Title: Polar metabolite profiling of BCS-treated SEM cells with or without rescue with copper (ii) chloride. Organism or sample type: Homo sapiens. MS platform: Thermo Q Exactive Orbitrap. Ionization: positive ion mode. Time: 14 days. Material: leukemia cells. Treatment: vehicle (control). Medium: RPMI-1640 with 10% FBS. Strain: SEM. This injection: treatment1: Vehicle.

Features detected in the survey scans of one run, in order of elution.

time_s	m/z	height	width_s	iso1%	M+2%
1112	404.885	2.7e5	20	-	-
1112	624.325	2.5e5	20	68	-
1112	102.974	2.5e5	13	-	-
1112	781.296	2.4e5	20	75	-
1112	700.761	2.3e5	20	-	-
1112	72.758	2.0e5	19	-	-
1112	248.931	2.0e5	19	-	-
1112	517.864	1.9e5	16	-	-
1112	315.936	1.9e5	10	-	-
1112	705.833	1.8e5	12	-	-
1112	803.280	1.7e5	19	-	-
1112	75.200	1.7e5	19	-	-
1112	444.850	1.6e5	29	-	-
1112	504.849	1.6e5	19	-	-
1112	70.315	1.5e5	10	-	-
1112	772.278	1.5e5	7	-	-
1112	312.907	1.3e5	34	-	-
1112	91.420	1.2e5	19	-	-
1112	317.915	1.2e5	15	-	-
1112	75.199	8.1e4	18	-	-
1113	645.807	8.0e5	16	-	-
1113	497.855	7.7e5	19	-	-
1113	413.859	7.1e5	16	-	-
1113	464.856	7.0e5	15	-	-
1113	897.751	6.2e5	13	-	-
1113	667.790	5.7e5	12	-	-
1113	959.750	5.6e5	12	58	-
1113	583.809	5.6e5	15	-	-
1113	979.761	5.2e5	18	-	-
1113	855.758	4.9e5	20	-	-
1113	316.919	3.8e5	18	-	-
1113	582.337	3.8e5	18	-	-
1113	129.667	3.5e5	25	-	-
1113	128.245	3.5e5	25	-	-
1113	593.330	3.4e5	12	-	-
1113	728.317	3.3e5	12	-	-
1113	173.078	3.1e5	22	-	-
1113	455.864	3.0e5	13	-	-
1113	866.718	2.7e5	16	-	-
1113	887.262	2.6e5	15	-	-
1113	689.768	2.6e5	20	-	-
1113	784.733	2.3e5	15	-	-
1113	907.273	2.3e5	12	-	-
1113	356.912	2.2e5	20	-	-
1113	795.732	2.1e5	13	-	-
1113	719.298	2.0e5	15	-	-
1113	761.286	1.9e5	16	139	-
1113	972.714	1.9e5	19	-	-
1113	213.110	1.6e5	22	-	-
1113	70.754	1.6e5	10	-	-
1113	77.642	1.6e5	16	-	-
1113	296.050	1.3e5	13	-	-
1113	86.974	9.4e4	13	-	-
1115	895.780	6.5e5	19	-	-
1115	528.855	6.1e5	15	-	-
1115	625.798	6.0e5	7	-	-
1115	477.845	5.9e5	20	-	-
1115	711.751	4.9e5	16	-	-
1115	678.764	4.9e5	23	-	-
1115	970.740	3.6e5	15	-	-
1115	686.324	3.5e5	10	63	-
1115	590.854	3.5e5	19	-	-
1115	332.915	3.3e5	12	-	-
1115	888.733	3.2e5	15	-	-
1115	292.920	3.2e5	20	-	-
1115	751.766	2.9e5	19	-	-
1115	438.878	2.8e5	19	-	-
1115	213.146	2.8e5	23	-	-
1115	877.741	2.7e5	23	-	-
1115	302.904	2.6e5	16	-	-
1115	542.322	2.6e5	16	-	-
1115	834.282	2.5e5	16	-	-
1115	792.288	2.3e5	18	-	-
1115	739.309	2.3e5	15	138	-
1115	865.778	2.0e5	13	-	-
1115	250.949	1.8e5	19	-	-
1115	425.286	1.8e5	31	-	-
1115	266.944	1.7e5	18	-	-
1115	981.732	1.7e5	15	-	-
1115	467.342	1.6e5	16	-	-
1115	171.099	1.4e5	29	-	-
1115	675.333	1.4e5	15	-	-
1116	813.770	6.6e5	19	-	-
1116	274.935	5.5e5	25	-	-
1116	157.083	5.3e5	26	-	-
1116	319.902	4.5e5	22	-	-
1116	842.794	4.0e5	16	-	-
1116	666.318	4.0e5	7	-	-
1116	128.943	3.9e5	19	-	-
1116	572.803	3.7e5	19	-	-
1116	297.921	2.9e5	18	-	-
1116	815.742	2.6e5	29	-	-
1116	635.318	2.5e5	12	54	-
1116	896.280	2.4e5	13	-	-
1116	848.711	2.4e5	26	-	-
1116	378.878	2.2e5	31	-	-
1116	418.959	2.2e5	6	-	-
1116	215.125	2.2e5	28	-	-
1116	104.008	2.1e5	26	-	-
1116	500.330	1.9e5	12	-	-
1116	770.806	1.8e5	9	-	-
1116	656.828	1.7e5	20	-	-
1116	510.849	1.7e5	16	-	-
1116	604.320	1.7e5	20	-	-
1116	206.943	1.6e5	38	-	-
1116	621.851	1.2e5	16	-	-
1116	100.752	1.1e5	7	-	-
1116	309.203	1.0e5	15	-	-
1116	72.757	8.9e4	19	-	-
1118	393.862	6.4e5	19	-	-
1118	128.961	6.3e5	23	-	-
1118	403.884	5.3e5	18	-	-
1118	212.033	5.3e5	29	-	-
1118	644.336	3.8e5	19	-	-
1118	907.773	3.4e5	18	-	-
1118	234.901	3.4e5	18	-	-
1118	540.348	3.0e5	10	-	-
1118	602.348	2.9e5	13	-	-
1118	876.270	2.4e5	19	-	-
1118	949.260	2.3e5	13	-	-
1118	929.756	2.2e5	18	-	-
1118	372.907	2.0e5	19	-	-
1118	128.934	2.0e5	20	-	-
1118	606.293	2.0e5	26	-	-
1118	572.849	1.7e5	22	-	-
1118	571.347	1.7e5	12	-	-
1118	946.786	1.6e5	23	-	-
1118	358.880	1.5e5	23	-	-
1118	428.020	1.4e5	392	-	-
1118	352.899	1.4e5	19	-	-
1119	304.247	2.3e5	596	-	-
1119	488.868	2.2e5	23	-	-
1119	166.975	2.2e5	26	-	-
1119	845.267	2.0e5	15	-	-
1119	193.143	2.0e5	82	-	-
1119	226.936	1.7e5	34	-	-
1119	792.789	1.7e5	12	-	-
1119	219.174	1.4e5	82	-	-
1119	128.975	1.4e5	20	-	-
1121	139.112	1.7e5	84	-	-
1121	308.885	1.7e5	32	-	-
1121	235.080	1.3e5	12	-	-
1121	70.754	1.2e5	7	-	-
1121	141.091	1.2e5	82	-	-
1121	834.782	1.1e5	12	-	-
1121	116.071	1.0e5	84	-	-
1121	239.128	1.0e5	85	-	-
1121	130.086	9.6e4	13	-	-
1122	180.964	6.4e5	40	-	-
1122	286.928	4.2e5	32	-	-
1122	199.169	2.8e5	88	-	-
1122	941.710	1.8e5	7	-	-
1122	441.296	1.7e5	31	-	-
1122	86.060	1.6e5	79	-	-
1122	268.893	1.6e5	18	-	-
1122	252.025	1.4e5	25	-	-
1122	249.185	1.3e5	81	-	-
1122	452.320	1.2e5	85	-	-
1122	177.055	1.2e5	79	-	-
1122	203.223	1.2e5	16	-	-
1122	211.097	9.9e4	79	-	-
1124	153.091	1.4e5	81	-	-
1124	374.856	1.3e5	40	-	-
1124	144.138	1.2e5	84	-	-
1125	462.146	1.4e5	86	-	-
1125	139.075	8.9e4	78	-	-
1127	234.077	7.4e5	38	-	-
1127	140.972	6.9e5	44	-	-
1127	202.922	2.3e5	38	-	-
1127	378.904	2.1e5	15	-	-
1127	174.204	1.7e5	16	-	-
1127	162.929	1.2e5	15	-	-
1127	177.160	1.0e5	75	-	-
1127	395.994	9.1e4	78	-	-
1127	112.112	8.0e4	76	-	-
1127	167.034	7.7e4	75	-	-
1127	253.104	7.2e4	47	-	-
1127	111.055	6.6e4	75	-	-
1128	89.107	1.3e5	16	-	-
1128	434.333	1.2e5	64	-	-
1128	150.128	9.6e4	76	-	-
1128	460.203	7.9e4	67	-	-
1128	142.086	7.9e4	18	-	-
1128	98.984	7.8e4	79	-	-
1128	87.044	6.4e4	73	-	-
1130	401.986	6.6e4	73	-	-
1131	136.062	1.7e5	78	-	-
1131	117.091	1.6e5	100	-	-
1131	584.797	9.5e4	7	-	-
1131	130.122	7.9e4	14	-	-
1131	164.103	7.8e4	15	-	-
1131	280.162	7.7e4	78	-	-
1131	172.097	7.5e4	73	-	-
1131	279.093	7.3e4	73	-	-
1131	136.076	6.8e4	73	-	-
1131	252.159	6.4e4	73	-	-
1133	137.096	9.1e4	21	-	-
1133	183.102	8.2e4	75	-	-
1133	153.127	6.3e4	69	-	-
1134	79.021	1.2e5	334	-	-
